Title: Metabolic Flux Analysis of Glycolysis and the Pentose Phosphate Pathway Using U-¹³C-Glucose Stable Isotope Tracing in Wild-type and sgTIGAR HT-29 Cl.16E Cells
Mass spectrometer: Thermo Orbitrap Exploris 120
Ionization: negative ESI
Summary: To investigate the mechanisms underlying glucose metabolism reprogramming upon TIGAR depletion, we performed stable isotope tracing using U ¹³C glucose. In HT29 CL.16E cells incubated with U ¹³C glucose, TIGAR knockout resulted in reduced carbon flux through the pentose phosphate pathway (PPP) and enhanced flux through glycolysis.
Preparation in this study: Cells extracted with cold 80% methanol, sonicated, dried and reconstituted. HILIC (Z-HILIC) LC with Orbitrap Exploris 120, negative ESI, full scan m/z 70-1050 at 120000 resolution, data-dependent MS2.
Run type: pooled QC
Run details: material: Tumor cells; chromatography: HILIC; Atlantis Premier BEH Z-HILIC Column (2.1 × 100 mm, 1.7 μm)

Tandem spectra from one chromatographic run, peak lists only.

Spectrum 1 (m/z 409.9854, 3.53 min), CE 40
70.946 40
89.970 40
201.072 312
202.079 999
203.087 865
271.020 31

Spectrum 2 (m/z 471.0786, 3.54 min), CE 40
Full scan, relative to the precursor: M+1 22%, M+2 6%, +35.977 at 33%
85.010 35
201.072 257
202.079 999
202.977 36
203.087 792
265.020 35
314.179 31
375.090 44
471.082 74

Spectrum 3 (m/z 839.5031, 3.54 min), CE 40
67.917 30
201.072 278
202.079 999
203.087 829
490.167 32

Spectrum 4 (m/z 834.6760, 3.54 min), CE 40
141.072 32
201.071 237
202.079 999
203.087 924

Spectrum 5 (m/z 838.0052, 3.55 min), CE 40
72.944 31
192.839 32
201.072 265
202.079 999
203.087 876
204.028 33

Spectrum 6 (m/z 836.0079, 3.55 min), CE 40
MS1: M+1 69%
140.976 38
201.071 280
202.056 63
202.079 999
203.087 877
308.875 34
745.010 40

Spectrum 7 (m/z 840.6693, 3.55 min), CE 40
60.066 30
201.072 277
202.079 999
203.087 863

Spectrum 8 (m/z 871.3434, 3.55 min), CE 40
54.039 30
201.071 270
202.079 999
202.979 33
203.087 830
825.659 31

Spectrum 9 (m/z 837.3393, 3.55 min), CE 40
201.072 284
202.079 999
203.087 859
719.215 33

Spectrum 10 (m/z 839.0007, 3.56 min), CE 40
201.071 308
202.056 64
202.079 999
203.087 804
595.963 32

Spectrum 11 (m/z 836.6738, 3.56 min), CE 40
117.110 34
166.036 31
201.071 265
202.079 999
203.087 873
333.104 31
547.538 33

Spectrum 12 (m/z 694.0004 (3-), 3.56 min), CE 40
160.995 34
169.109 30
201.071 271
202.079 999
202.979 34
203.087 762
543.702 36
882.302 31
1199.109 33
1402.705 39
1559.183 34
1738.379 31
2049.346 33

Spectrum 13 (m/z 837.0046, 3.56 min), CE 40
55.034 33
88.922 30
155.084 32
201.072 262
202.079 999
202.976 36
203.087 910
466.688 35

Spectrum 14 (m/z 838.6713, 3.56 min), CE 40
70.946 38
147.943 32
201.072 246
202.079 999
203.087 939
257.825 31
311.845 33
504.328 39
510.961 35
519.484 37
586.626 32

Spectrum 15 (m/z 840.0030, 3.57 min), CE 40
201.071 267
202.079 999
203.087 856

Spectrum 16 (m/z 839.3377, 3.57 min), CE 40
72.943 34
125.904 32
140.976 31
201.071 308
202.079 999
203.087 847
548.890 33

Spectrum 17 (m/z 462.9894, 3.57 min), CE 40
55.932 34
94.926 33
129.042 37
140.977 34
201.072 310
202.079 999
203.087 815
269.740 36
281.334 35
407.658 32
459.992 40

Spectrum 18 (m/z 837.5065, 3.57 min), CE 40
55.909 33
72.093 36
140.976 40
142.972 46
201.072 288
202.079 999
203.087 797
234.208 39
302.702 33
579.910 32
700.683 33

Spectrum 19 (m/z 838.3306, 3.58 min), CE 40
66.986 37
142.973 37
201.072 251
202.079 999
203.087 882
324.703 33
346.012 36
534.807 32

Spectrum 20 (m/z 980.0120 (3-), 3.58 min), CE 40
113.055 36
201.072 281
202.079 999
203.087 806
205.833 35
255.819 30
608.327 30
635.615 31
1068.349 30
1203.934 34
2195.563 37
2427.527 52

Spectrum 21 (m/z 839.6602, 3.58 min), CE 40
80.040 32
140.976 34
201.071 224
202.054 52
202.079 999
203.087 797

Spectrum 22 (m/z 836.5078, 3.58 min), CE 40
201.072 262
202.079 999
203.087 802
367.776 31
428.731 33
482.708 31
774.078 32

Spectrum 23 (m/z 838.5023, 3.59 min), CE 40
72.943 31
134.153 34
199.952 30
201.072 264
202.079 999
203.087 840
288.889 35
343.734 33

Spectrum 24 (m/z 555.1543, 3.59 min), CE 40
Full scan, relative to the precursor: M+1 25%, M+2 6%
127.022 31
201.072 247
202.079 999
203.087 781
247.064 66
473.837 35

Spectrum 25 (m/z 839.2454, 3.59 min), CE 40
63.952 31
70.946 41
94.925 35
106.110 30
114.070 33
201.071 304
202.079 999
203.087 800
337.154 32
483.696 41
606.909 35

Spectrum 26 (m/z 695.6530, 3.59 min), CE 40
51.023 35
201.072 233
202.079 999
203.087 728
606.907 31

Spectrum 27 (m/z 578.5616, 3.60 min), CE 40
92.928 132
94.925 72
157.046 31
174.132 32
201.071 321
202.079 999
203.087 856

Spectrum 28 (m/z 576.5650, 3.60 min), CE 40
92.928 155
94.925 74
150.887 38
152.884 34
201.071 354
202.079 999
203.087 768
268.802 48
326.759 50
348.093 32
382.140 34

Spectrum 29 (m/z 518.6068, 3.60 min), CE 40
92.928 250
94.925 158
201.072 328
202.079 999
203.087 864
268.801 78
411.681 37
476.669 33

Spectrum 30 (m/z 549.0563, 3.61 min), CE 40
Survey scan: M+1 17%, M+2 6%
64.054 30
198.955 48
201.071 272
202.079 999
203.087 777
368.994 75

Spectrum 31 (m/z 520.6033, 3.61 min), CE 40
92.928 204
94.925 194
96.922 33
152.883 50
160.117 36
201.072 374
202.079 988
203.087 999
268.802 61
270.797 69
297.047 32

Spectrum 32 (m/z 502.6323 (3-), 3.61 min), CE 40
77.809 32
92.928 244
94.925 148
102.290 31
143.290 31
150.887 45
152.885 67
201.072 288
202.079 999
202.979 35
203.087 796
210.844 53
214.365 33
268.803 148
636.096 35

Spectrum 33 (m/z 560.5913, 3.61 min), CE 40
92.928 207
94.925 126
150.887 41
201.071 298
202.079 999
203.087 756
268.802 64
326.767 32

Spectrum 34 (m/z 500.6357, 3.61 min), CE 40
78.959 61
92.928 281
94.925 56
134.047 35
150.887 68
201.072 341
202.079 999
203.087 828
266.804 68
268.802 88

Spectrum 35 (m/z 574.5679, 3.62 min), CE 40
92.928 238
94.925 49
150.887 61
201.072 249
202.079 999
202.103 55
203.087 850
208.846 35
210.843 65
266.805 87
268.802 55
326.758 40

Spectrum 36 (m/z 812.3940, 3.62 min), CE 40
62.058 31
92.928 101
94.925 80
201.071 275
202.079 999
203.051 32
203.087 923
268.803 50

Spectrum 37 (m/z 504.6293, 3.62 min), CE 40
92.928 240
94.925 278
96.922 57
152.884 69
154.881 34
201.072 281
202.079 999
203.087 874
210.843 48
214.182 36
268.801 89
270.799 120

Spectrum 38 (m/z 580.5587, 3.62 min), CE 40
92.928 132
93.967 34
94.925 194
96.922 55
174.825 30
201.071 330
202.028 34
202.079 999
203.087 962
240.142 30
270.798 48
272.796 49

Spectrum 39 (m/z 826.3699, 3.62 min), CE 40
75.067 38
78.903 33
92.928 171
94.926 125
199.766 33
201.072 365
202.079 999
203.087 994
268.802 69
383.942 36

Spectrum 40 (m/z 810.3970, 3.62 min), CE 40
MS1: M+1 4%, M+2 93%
92.928 210
94.925 104
150.887 47
201.072 336
202.056 32
202.079 999
203.087 803
210.843 49
268.802 99
270.800 52
558.602 31

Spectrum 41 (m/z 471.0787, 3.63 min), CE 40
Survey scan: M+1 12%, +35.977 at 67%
201.071 240
202.079 999
202.103 47
203.087 709

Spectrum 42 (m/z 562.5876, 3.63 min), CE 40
92.928 154
94.925 135
152.883 45
201.072 276
202.079 999
203.087 825
210.843 40
268.801 82
270.799 40
326.762 44
328.759 34

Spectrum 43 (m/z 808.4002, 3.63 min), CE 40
92.928 172
94.925 34
201.030 40
201.071 257
202.079 999
203.087 797
208.845 38
268.803 33

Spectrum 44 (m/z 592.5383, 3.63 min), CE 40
92.928 340
94.925 171
150.887 43
152.884 52
164.008 34
201.071 274
202.079 999
203.087 816
208.846 42
268.801 84
270.799 38
352.656 31

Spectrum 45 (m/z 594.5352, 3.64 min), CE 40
73.956 31
92.928 238
94.925 191
150.888 34
152.884 40
201.071 298
202.079 999
203.087 827
210.844 57
268.802 56
270.796 78
344.197 32

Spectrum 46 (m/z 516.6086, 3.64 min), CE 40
92.928 295
94.925 85
150.886 30
201.071 292
202.079 999
203.087 903
210.842 56
266.804 41
268.802 97

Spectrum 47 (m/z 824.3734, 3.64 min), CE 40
92.928 116
194.196 33
201.071 295
202.079 999
203.087 837

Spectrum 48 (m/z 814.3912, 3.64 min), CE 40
92.928 58
94.925 84
201.071 269
202.079 999
203.087 817

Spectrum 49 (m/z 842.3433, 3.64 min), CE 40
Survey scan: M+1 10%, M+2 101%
92.928 203
94.925 129
201.072 303
202.079 978
203.053 39
203.087 999
210.843 36
266.804 61
268.801 43
307.682 34
327.911 34
576.571 42
773.641 35
828.933 32

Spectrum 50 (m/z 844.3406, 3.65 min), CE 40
92.928 102
94.925 90
201.071 284
202.079 999
202.978 46
203.052 34
203.087 805
268.801 42
742.806 31

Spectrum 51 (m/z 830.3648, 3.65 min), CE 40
76.081 36
92.928 71
94.926 47
201.071 297
202.079 999
203.087 862

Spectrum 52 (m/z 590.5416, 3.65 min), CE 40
92.928 145
94.925 66
201.072 291
202.079 999
202.978 34
203.051 31
203.087 813
208.845 35

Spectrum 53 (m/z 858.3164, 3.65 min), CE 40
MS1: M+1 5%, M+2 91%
92.928 79
94.925 51
201.072 260
202.079 999
203.087 761

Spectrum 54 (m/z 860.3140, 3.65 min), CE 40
92.928 89
94.925 67
201.071 278
202.079 999
203.087 901

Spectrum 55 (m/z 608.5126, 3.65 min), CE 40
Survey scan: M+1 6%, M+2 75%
92.928 121
94.925 63
201.071 306
202.079 999
203.087 878
595.687 35

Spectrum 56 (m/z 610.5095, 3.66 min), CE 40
92.928 101
94.925 73
116.064 32
201.072 331
202.079 999
203.087 847

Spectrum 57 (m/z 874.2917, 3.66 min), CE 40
92.928 55
94.925 36
116.991 39
156.880 37
180.184 31
201.071 345
202.079 999
202.103 58
203.087 749
252.783 36
739.070 33

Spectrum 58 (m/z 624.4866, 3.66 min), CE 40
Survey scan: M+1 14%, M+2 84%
92.928 68
201.072 288
202.079 999
203.087 783
223.134 33
299.811 33

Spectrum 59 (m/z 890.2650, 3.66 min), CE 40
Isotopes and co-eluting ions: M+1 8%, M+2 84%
60.918 35
61.988 40
92.929 57
94.926 34
201.072 288
202.079 999
203.087 861

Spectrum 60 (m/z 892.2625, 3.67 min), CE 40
87.036 33
92.928 46
123.906 32
145.134 33
148.934 38
201.071 292
202.079 999
203.087 759
606.886 40

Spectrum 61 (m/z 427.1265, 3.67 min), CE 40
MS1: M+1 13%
82.944 40
121.010 37
132.946 46
201.071 337
202.079 999
203.087 808
266.982 50

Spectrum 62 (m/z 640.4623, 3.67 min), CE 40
92.928 56
94.997 48
120.866 40
201.071 337
202.079 999
202.102 40
203.087 943
227.016 41
543.056 51

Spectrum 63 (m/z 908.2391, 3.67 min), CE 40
86.081 31
123.015 32
201.071 262
202.079 999
203.087 892
502.590 36
